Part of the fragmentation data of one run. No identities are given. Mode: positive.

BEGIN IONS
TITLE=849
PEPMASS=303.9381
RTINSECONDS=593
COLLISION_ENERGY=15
132.8848 4
143.0542 5
144.0597 3
147.0115 3
148.0786 4
163.1145 5
176.8755 3
185.1212 3
205.1264 3
207.9742 5
209.0798 4
212.2366 100
213.2372 6
213.2426 9
243.9172 19
243.9240 10
250.8014 4
264.2291 4
267.0016 10
272.1600 3
277.9278 5
291.8627 3
END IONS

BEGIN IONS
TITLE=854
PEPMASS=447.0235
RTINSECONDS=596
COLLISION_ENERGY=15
112.1013 4
173.1333 4
176.8685 5
176.8747 5
177.0310 6
178.8752 4
178.9658 5
183.8728 4
184.2172 5
185.8723 4
213.1283 4
261.3064 4
283.7696 4
288.3264 4
297.2812 4
326.3904 4
330.0608 4
357.2286 4
391.8271 5
403.2597 4
432.8145 4
447.0245 100
END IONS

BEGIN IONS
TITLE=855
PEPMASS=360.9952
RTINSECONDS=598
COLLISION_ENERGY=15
114.0352 17
119.0848 10
129.0653 14
135.0586 18
162.0768 13
164.0807 11
173.0742 13
177.1037 10
198.0856 10
235.1125 14
243.9417 21
258.7477 10
260.0788 11
268.2991 100
269.2984 14
269.3068 24
270.3033 10
287.1809 11
294.2190 12
316.1696 12
319.3105 15
345.2671 17
END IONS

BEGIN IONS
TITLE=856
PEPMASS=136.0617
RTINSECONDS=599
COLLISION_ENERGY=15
119.0334 26
136.0600 100
136.0654 18
END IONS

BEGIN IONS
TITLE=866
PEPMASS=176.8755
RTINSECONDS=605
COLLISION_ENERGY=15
101.0210 52
107.0611 62
108.0426 63
114.8906 55
114.9938 48
115.8390 54
115.8648 69
115.9894 50
121.0478 63
124.0612 69
124.0745 60
127.9792 50
132.1015 92
136.0214 42
137.0904 75
140.0705 46
146.8129 63
147.1613 54
150.0567 42
163.1667 58
165.0570 48
171.9272 100
END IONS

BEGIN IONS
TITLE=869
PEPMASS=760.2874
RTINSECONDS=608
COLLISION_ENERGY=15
147.0674 27
176.8776 19
184.0733 15
208.0328 15
208.9750 17
221.0831 17
222.0837 15
222.9879 53
281.0508 100
282.0428 13
282.0508 15
283.0478 32
283.0538 23
327.9672 18
341.0187 32
342.0183 16
343.0151 20
355.0675 14
356.0724 15
415.0396 17
416.0379 22
505.1043 13
END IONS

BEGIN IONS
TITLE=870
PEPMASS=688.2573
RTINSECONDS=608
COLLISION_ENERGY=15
101.0713 62
120.0796 46
177.8899 43
209.1833 44
222.9872 52
223.0836 100
325.9877 86
343.0140 78
357.0675 43
358.1926 53
385.2003 41
468.2367 49
477.0596 57
491.1660 43
530.3278 51
577.7299 57
602.9105 80
646.2579 43
658.2874 66
662.3171 71
674.1817 44
683.2346 44
END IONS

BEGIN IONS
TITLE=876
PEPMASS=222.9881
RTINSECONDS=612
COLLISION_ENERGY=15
107.0306 30
110.0718 36
111.0826 26
121.0117 34
122.0452 39
123.0557 28
131.0632 66
147.0562 100
149.0027 75
153.1430 61
179.0876 31
179.0917 85
207.0380 41
207.1464 46
END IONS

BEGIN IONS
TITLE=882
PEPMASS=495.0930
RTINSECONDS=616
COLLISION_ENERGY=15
109.0412 13
110.0737 14
112.0781 22
112.0892 16
142.1357 13
150.0574 12
167.1161 14
170.0980 14
184.0751 20
184.0868 14
257.1612 26
296.7490 22
320.0721 14
358.1963 20
366.0403 25
366.0465 55
399.9023 19
439.0890 12
441.2192 14
462.0837 16
478.0746 14
495.0887 100
END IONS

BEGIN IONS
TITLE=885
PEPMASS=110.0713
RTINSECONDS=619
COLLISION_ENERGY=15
110.0714 100
110.2187 22
END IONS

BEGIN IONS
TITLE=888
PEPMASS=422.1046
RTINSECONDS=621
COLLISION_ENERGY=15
113.0079 3
116.0150 8
127.0540 5
137.1069 3
162.0227 5
172.0836 4
177.0310 3
183.1498 4
187.1517 4
191.1175 5
198.1153 4
210.0895 4
216.1231 4
224.0854 3
226.2637 5
245.9208 5
248.8913 7
294.2196 3
301.0084 3
306.0963 5
404.0909 5
422.1044 100
END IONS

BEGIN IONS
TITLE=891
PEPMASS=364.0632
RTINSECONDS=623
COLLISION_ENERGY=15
108.0442 19
108.0565 25
128.9852 14
138.0548 100
138.9809 30
144.0100 17
150.9800 18
167.0002 24
168.0076 22
183.2041 13
207.0757 26
215.1127 15
237.0059 64
262.0629 14
272.9976 19
304.0397 19
309.1807 13
321.0238 30
324.9894 15
348.0314 23
348.0408 20
349.0126 14
END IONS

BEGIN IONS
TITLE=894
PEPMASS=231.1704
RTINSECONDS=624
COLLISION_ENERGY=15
109.0722 41
112.1146 36
119.0318 55
121.0526 43
122.0428 48
124.0198 53
126.0886 45
128.1096 75
132.0831 57
134.0591 62
136.0653 58
138.0526 68
155.0811 58
166.0983 49
168.0399 42
173.0610 74
173.0692 43
186.1083 100
187.0575 91
213.1622 57
216.0872 70
231.1714 37
END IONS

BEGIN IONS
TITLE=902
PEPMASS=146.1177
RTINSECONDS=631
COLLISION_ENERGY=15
100.9329 54
100.9702 16
101.1084 25
103.1157 25
103.8769 32
104.0169 31
106.0261 16
106.0556 20
110.0459 23
111.8838 35
114.0266 30
123.1391 16
124.0527 45
125.8667 43
126.0177 25
127.0386 23
132.1328 25
136.1183 28
138.0092 39
138.8912 57
140.8640 16
146.1183 100
END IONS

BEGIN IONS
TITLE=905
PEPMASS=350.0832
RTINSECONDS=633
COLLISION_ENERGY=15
119.0358 11
120.0394 2
120.0762 3
136.0624 100
137.0654 58
138.0707 2
145.1059 2
172.0816 2
231.0783 2
289.1797 4
350.0857 5
END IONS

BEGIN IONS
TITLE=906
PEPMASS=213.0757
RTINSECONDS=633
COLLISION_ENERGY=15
100.1144 12
106.0679 13
109.0384 20
110.0713 100
111.0456 38
112.0851 43
116.0695 14
122.0729 30
124.0848 13
130.0658 16
130.1041 22
141.0634 21
142.0471 46
142.0837 28
153.0816 18
155.0842 13
158.0810 26
158.0914 59
167.1211 20
169.0769 52
170.0797 26
183.0935 16
END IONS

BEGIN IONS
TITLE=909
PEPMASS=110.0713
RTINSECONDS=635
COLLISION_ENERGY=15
102.2479 100
110.0674 93
END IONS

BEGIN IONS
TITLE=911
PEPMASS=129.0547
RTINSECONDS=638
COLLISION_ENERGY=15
115.0546 100
END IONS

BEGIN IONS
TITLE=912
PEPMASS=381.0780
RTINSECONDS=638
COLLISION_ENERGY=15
114.1012 45
122.0621 34
122.0694 49
123.0672 54
130.0336 35
136.0624 100
146.0059 40
152.0626 42
155.0111 51
164.0553 82
187.1040 57
200.1270 33
202.0983 42
211.0471 42
269.0756 38
284.1579 32
321.0093 45
322.0150 45
322.9956 36
324.2380 33
324.3344 42
381.0793 50
END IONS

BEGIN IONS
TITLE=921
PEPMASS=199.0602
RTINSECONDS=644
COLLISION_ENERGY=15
110.0577 46
113.1072 51
122.0983 49
123.0546 51
124.0745 68
128.0347 65
138.0512 100
143.0857 67
154.0601 43
155.0836 62
157.0985 84
172.0898 51
173.0764 46
184.0897 84
END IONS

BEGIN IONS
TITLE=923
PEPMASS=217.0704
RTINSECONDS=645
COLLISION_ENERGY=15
112.1104 23
129.1104 15
130.0659 23
130.0883 100
132.0235 13
146.1002 24
148.0993 32
150.0984 19
151.1223 27
154.0469 16
156.0678 19
157.0738 32
159.0803 29
165.0737 21
171.9916 21
172.0934 23
172.1088 14
174.0399 15
184.0864 19
184.1041 15
END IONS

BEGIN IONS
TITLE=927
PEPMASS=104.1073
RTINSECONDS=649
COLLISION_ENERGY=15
104.1063 100
END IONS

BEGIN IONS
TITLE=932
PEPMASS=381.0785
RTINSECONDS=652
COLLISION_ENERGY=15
102.0540 51
116.0342 68
116.8763 50
122.0598 76
126.0585 61
142.0487 57
148.0591 67
169.0632 56
181.0608 52
184.0748 67
192.0514 67
197.0934 58
199.0725 74
229.7613 56
252.0661 61
252.0738 68
264.1048 64
314.9941 57
325.1067 52
332.0521 82
371.0722 93
381.0778 100
END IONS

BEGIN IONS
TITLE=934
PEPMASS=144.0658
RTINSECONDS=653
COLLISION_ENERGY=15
126.0513 95
144.0639 100
END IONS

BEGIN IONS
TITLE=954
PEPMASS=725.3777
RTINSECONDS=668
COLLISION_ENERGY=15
128.9542 100
164.9299 29
186.9109 67
288.7317 29
288.8534 27
288.8612 49
366.0308 36
374.0213 65
382.0014 54
392.0303 33
392.0379 30
392.7329 32
414.0137 59
552.2664 33
566.0049 33
624.2748 26
658.3162 36
660.7350 29
693.2713 27
696.2606 44
712.2903 33
712.3345 31
END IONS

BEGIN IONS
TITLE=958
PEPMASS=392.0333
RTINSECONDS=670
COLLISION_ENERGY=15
124.9375 73
128.9540 3
142.9482 18
158.0435 3
180.0262 9
238.9692 4
256.9798 17
290.0851 50
291.0824 2
374.0231 100
375.0166 3
375.0270 9
375.0349 3
376.0304 2
392.0333 50
END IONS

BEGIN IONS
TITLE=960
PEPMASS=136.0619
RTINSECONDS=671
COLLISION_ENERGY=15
129.2519 100
136.0606 81
END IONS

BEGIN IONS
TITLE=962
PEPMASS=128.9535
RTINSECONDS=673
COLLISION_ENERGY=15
113.1544 79
114.1548 56
117.9645 41
119.9297 47
122.0154 76
124.9769 100
125.0563 47
127.0931 85
128.9526 100
END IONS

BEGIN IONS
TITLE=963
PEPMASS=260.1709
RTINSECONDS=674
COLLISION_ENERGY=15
116.0704 3
124.9385 3
126.9735 3
158.1279 2
164.9292 8
172.1078 3
173.0928 5
186.9119 100
198.0918 2
203.1494 4
215.1394 5
260.1706 2
END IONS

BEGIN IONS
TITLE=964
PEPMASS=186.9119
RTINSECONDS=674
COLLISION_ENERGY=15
100.0751 13
126.1196 50
130.0872 66
131.0845 22
173.0293 15
186.9105 100
END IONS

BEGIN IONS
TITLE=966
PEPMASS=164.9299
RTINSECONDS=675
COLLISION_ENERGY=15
113.9858 68
164.9304 100
END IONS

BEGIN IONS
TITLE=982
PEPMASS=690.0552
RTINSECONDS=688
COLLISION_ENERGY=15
128.9525 37
136.0622 21
164.9323 22
186.9101 30
200.9320 33
218.9397 27
288.8625 48
296.9533 30
312.0495 55
314.9644 100
330.0590 63
331.0649 22
334.0250 28
334.0318 45
390.8111 23
394.9272 28
408.8087 25
432.0108 61
513.7791 25
527.1506 23
529.9750 39
608.7955 22
END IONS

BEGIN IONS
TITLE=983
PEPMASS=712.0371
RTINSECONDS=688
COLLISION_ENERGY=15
128.9535 6
183.1161 6
213.1232 8
259.1108 29
288.8615 13
330.8756 6
350.8380 7
370.8630 8
390.1472 10
407.1780 10
417.1644 6
463.1679 8
519.2292 100
617.2047 76
655.7922 20
656.2934 24
656.7837 6
668.8023 6
701.8155 6
704.3022 22
704.7964 12
705.3094 6
END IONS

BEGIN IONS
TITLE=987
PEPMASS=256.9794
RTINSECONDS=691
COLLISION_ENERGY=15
118.0655 15
124.9990 14
126.1515 13
129.1021 24
144.9505 18
149.9879 22
158.1254 28
158.1306 28
163.2132 22
168.9843 14
170.0889 22
180.0990 20
183.9487 37
184.0760 43
185.0737 13
201.0657 14
203.1522 13
211.1063 15
215.1387 100
232.1228 20
243.1389 18
256.9825 41
END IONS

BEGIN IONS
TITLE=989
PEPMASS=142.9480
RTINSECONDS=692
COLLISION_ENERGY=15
101.0709 53
112.0214 44
115.0247 100
130.4599 47
END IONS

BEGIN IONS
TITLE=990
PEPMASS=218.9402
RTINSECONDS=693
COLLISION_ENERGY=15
100.1115 96
100.1374 29
101.1171 21
102.0888 31
122.0599 23
124.9376 25
128.0628 40
135.0677 27
144.0784 20
144.1016 100
145.0796 45
156.1498 21
158.0614 22
162.1131 40
164.9862 37
165.0700 27
175.1301 20
186.0652 29
190.0923 23
191.0015 25
192.1221 47
207.0373 20
END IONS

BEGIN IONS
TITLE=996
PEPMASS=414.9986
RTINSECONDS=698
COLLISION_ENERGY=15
112.0846 18
125.0374 14
126.1042 12
164.9289 38
175.1185 12
181.0061 41
181.0108 100
188.0588 13
196.9553 9
211.2207 9
235.0422 10
254.0571 11
279.0752 12
297.2770 19
311.0724 10
313.0499 72
314.0537 11
321.7041 11
326.9607 17
327.9652 12
328.9637 11
334.1478 9
END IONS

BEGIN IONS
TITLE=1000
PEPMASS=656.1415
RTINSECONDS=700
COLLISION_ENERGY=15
136.0623 4
137.0622 2
211.9963 72
212.9993 6
213.9915 4
296.0164 7
305.0845 5
347.0941 7
407.1135 6
467.1355 100
468.1380 17
469.1409 5
656.1428 60
END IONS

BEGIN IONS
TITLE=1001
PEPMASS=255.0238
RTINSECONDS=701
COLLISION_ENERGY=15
106.0280 87
111.0670 52
129.0607 61
136.0988 41
140.0615 52
152.0182 56
153.0669 91
155.0478 72
157.1072 65
160.0771 38
164.0930 46
165.1043 48
175.0580 72
180.0476 39
184.0707 39
186.9104 100
186.9169 63
195.0795 57
210.0989 52
210.1134 81
238.0135 54
238.2505 54
END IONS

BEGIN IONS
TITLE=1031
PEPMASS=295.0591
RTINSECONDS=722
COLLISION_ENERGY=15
114.0009 96
126.0564 57
130.0472 58
130.0599 50
133.0766 52
136.0112 44
136.0601 100
136.0653 55
138.0021 88
138.0544 71
140.0144 71
177.0340 77
179.0490 61
184.0775 50
197.1318 43
203.1312 64
213.0325 56
215.1371 59
217.0498 44
230.1408 46
241.0291 64
280.8716 80
END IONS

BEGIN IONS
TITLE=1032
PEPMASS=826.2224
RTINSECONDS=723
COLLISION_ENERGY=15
142.0860 8
164.0695 7
184.0967 10
238.0674 12
238.0733 11
243.0435 8
259.1112 35
293.1006 16
357.0876 13
437.1508 58
438.1566 9
503.1610 100
504.1639 20
535.1284 53
536.1284 10
630.2224 9
664.1635 15
664.1773 8
742.1762 12
772.1902 28
808.2097 28
826.2332 9
END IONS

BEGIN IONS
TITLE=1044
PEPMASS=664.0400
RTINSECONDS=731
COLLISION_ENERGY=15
136.0627 4
147.0920 100
148.0953 11
177.0320 6
231.0419 5
259.1106 4
261.1275 4
288.0660 3
293.0979 11
314.9632 6
341.0896 3
359.0990 17
437.1505 31
438.1530 8
439.1542 3
456.7223 10
457.2252 7
566.1920 17
635.7645 21
636.2641 12
636.2795 7
636.7737 7
END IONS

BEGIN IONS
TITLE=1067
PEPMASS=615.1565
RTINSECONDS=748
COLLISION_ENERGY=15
130.0504 19
131.0456 21
153.0664 7
177.0332 23
178.0356 6
179.0293 7
181.0608 8
185.0382 25
186.0412 9
187.0347 8
199.0715 11
231.0437 100
232.0466 39
233.0407 37
235.0207 11
237.0170 13
288.0645 8
355.0737 17
356.0764 20
357.0706 35
411.0814 6
486.1132 7
END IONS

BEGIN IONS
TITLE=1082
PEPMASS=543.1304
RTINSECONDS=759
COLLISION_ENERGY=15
106.0058 1
130.9484 1
543.1303 100
END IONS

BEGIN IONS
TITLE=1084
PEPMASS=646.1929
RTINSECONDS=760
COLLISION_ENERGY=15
142.0266 100
143.0291 3
306.0156 2
527.1613 2
END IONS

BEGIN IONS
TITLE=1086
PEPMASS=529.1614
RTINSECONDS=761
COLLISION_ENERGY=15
129.1026 2
136.0615 2
188.0944 1
200.9313 7
214.0688 2
232.0839 1
245.0644 1
278.9455 2
314.9615 5
334.0330 4
347.0947 8
348.0962 9
349.1030 4
365.1053 9
366.1059 13
367.1071 4
405.1537 2
468.1299 2
468.1401 3
469.1395 4
527.1512 2
529.1630 100
END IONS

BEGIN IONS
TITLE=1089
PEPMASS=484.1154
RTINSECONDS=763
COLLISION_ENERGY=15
112.0223 8
113.0348 8
129.0716 8
130.0521 22
131.0430 21
131.0468 16
144.0645 22
162.0774 22
177.0329 41
185.0372 22
187.1056 13
199.0718 15
209.0075 8
231.0437 100
235.0204 36
240.0898 12
265.0302 8
306.1194 9
307.6712 8
355.0753 39
359.1682 8
469.2466 8
END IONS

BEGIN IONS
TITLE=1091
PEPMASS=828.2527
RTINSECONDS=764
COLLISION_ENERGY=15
110.0703 66
112.1129 37
120.0790 67
129.1026 98
167.0804 41
230.1131 57
567.9116 37
677.5335 44
722.8560 35
753.3822 37
754.7318 39
758.3270 35
760.9477 37
768.8520 38
783.3854 33
786.5469 34
804.3893 34
817.3773 39
819.1824 66
823.1633 40
825.6060 35
828.2448 100
END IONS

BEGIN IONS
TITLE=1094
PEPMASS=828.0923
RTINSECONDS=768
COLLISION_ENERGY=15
110.0710 63
110.9867 38
113.9954 43
120.0820 58
125.1621 38
126.0858 39
129.1021 68
130.1131 43
136.0755 48
348.2028 40
697.3426 35
754.1614 44
763.5596 42
792.8106 91
802.7065 54
805.0776 67
807.8911 46
810.5543 44
810.8758 72
816.0322 70
819.3934 100
828.0897 89
END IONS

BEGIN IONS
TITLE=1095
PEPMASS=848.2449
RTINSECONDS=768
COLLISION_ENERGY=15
115.0884 49
120.0804 100
129.1002 39
159.0914 58
195.0886 45
217.1324 65
227.1037 58
423.1885 42
515.2453 44
763.5898 38
806.9563 38
813.7081 36
825.1087 43
828.4271 84
830.1409 45
830.3017 48
833.8284 58
833.9118 79
842.6783 49
844.5862 50
844.7269 54
845.7610 45
END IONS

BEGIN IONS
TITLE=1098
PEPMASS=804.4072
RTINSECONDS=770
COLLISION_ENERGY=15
110.0717 49
120.0800 100
129.1036 63
136.0760 62
184.0765 39
240.1333 59
549.6360 48
644.0153 43
685.8726 39
707.6530 54
713.1357 41
721.6856 40
740.9612 40
754.5696 47
760.8191 67
768.3716 67
770.5387 74
781.5731 64
786.4075 51
790.7173 93
795.9402 64
804.4108 65
END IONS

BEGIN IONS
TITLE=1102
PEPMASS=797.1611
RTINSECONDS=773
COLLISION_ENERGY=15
110.0726 82
120.0798 53
129.1026 100
130.0493 76
136.0759 84
184.0734 90
202.1240 48
298.1767 45
506.1012 51
659.0430 58
694.8549 56
706.1707 45
711.2981 49
726.0084 63
770.4222 55
777.8514 57
778.0494 63
783.2338 48
785.5725 76
786.6608 56
787.7666 64
794.0373 46
END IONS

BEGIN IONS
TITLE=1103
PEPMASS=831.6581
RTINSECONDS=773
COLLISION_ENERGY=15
129.1015 12
157.0990 7
169.0999 10
221.0845 52
222.0281 16
267.0016 24
281.0508 58
328.1696 7
341.0209 10
355.0700 100
356.0714 16
357.0657 17
415.0376 17
429.0865 10
471.3730 12
706.8246 7
719.1186 8
727.7304 9
779.0564 7
788.9922 11
794.3945 9
804.5286 10
END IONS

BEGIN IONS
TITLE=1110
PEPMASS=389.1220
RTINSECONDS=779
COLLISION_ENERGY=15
104.1066 30
110.0620 3
124.9998 4
128.0709 22
130.0860 13
146.9823 100
148.0768 4
164.1076 3
176.1037 3
180.1029 7
184.0729 9
206.0562 89
207.0565 5
208.0930 3
210.1086 4
212.1299 4
225.1178 12
225.1236 51
273.1385 5
273.1486 3
330.9391 3
371.1273 3
END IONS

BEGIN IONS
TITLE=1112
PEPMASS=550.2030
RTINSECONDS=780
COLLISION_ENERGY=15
104.1073 19
125.0002 9
184.0735 100
185.0753 5
367.1375 17
END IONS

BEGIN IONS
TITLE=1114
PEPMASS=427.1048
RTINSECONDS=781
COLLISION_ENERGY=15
136.0617 16
140.9403 5
158.9516 19
166.9561 10
184.9663 36
185.9669 3
186.9668 2
202.9758 5
244.0397 100
245.0402 7
246.9235 2
305.9954 4
350.0207 19
352.0255 2
368.0299 4
409.0943 3
END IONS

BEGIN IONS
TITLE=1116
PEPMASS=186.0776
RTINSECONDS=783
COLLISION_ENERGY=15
100.9858 3
100.9900 7
105.1103 16
112.9196 4
114.0925 4
125.0000 100
125.0869 3
125.1234 3
125.1285 2
126.0041 69
126.0533 2
127.0034 13
127.0079 6
127.0368 2
127.1388 5
132.1026 5
144.1003 3
158.0971 2
167.0618 3
167.0675 11
174.0775 5
186.0800 2
END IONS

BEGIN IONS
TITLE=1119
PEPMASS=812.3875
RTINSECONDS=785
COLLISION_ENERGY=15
110.0708 95
120.0807 78
129.1053 92
136.0623 76
212.1030 48
226.1185 50
428.0415 46
522.0703 49
638.6505 46
690.3160 62
693.1215 51
753.5676 52
764.6685 50
766.9404 47
773.4537 52
775.3658 52
786.4598 48
786.4941 48
793.4507 100
796.8655 60
798.6769 65
809.3763 56
END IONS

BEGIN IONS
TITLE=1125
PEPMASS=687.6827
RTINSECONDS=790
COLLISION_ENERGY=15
110.0719 35
125.0690 23
129.1021 100
141.1028 38
184.0736 64
207.0321 32
209.1058 39
235.1145 41
241.1350 24
261.1567 22
307.1788 23
342.0172 26
343.0161 24
344.0187 25
431.0879 27
527.1552 44
629.1912 31
644.6531 24
645.0005 23
682.0110 41
682.0301 31
687.6773 91
END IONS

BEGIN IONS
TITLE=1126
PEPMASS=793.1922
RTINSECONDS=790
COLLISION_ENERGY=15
110.0700 19
120.0814 29
129.1013 22
178.8825 16
183.1488 18
195.1110 31
208.0605 44
225.0858 18
240.1379 16
256.0823 23
287.1439 16
381.1793 16
463.7109 23
600.8196 17
609.8035 22
723.7567 18
749.6607 19
779.7883 33
781.3868 21
786.0564 22
790.5858 33
793.1862 100
END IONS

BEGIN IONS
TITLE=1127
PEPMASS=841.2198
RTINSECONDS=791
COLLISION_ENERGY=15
110.0713 41
129.1021 67
130.0473 27
197.1283 36
217.0819 25
226.1170 53
227.1025 26
324.2063 26
651.5941 28
712.6927 25
713.7881 31
739.3442 27
754.3958 26
782.7676 29
793.8942 30
799.2055 27
809.5566 27
811.2355 31
823.1516 38
836.9013 30
837.0801 24
841.2183 100
END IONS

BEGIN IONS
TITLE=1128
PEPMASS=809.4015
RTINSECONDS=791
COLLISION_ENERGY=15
101.0713 37
110.0713 71
120.0798 51
129.0663 36
129.1025 44
130.0490 36
136.0619 84
136.0738 35
184.0737 28
240.0977 24
368.2315 28
428.0377 61
582.3622 28
630.9910 33
717.8696 59
723.5634 39
731.0358 28
763.2458 30
793.7960 28
796.8680 28
807.4717 44
809.4128 100
END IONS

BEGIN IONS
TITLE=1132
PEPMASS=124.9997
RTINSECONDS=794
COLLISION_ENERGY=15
106.5354 45
107.3419 21
107.4341 13
115.8502 100
116.2086 17
117.6609 14
END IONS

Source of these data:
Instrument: Waters SYNAPT G2-S
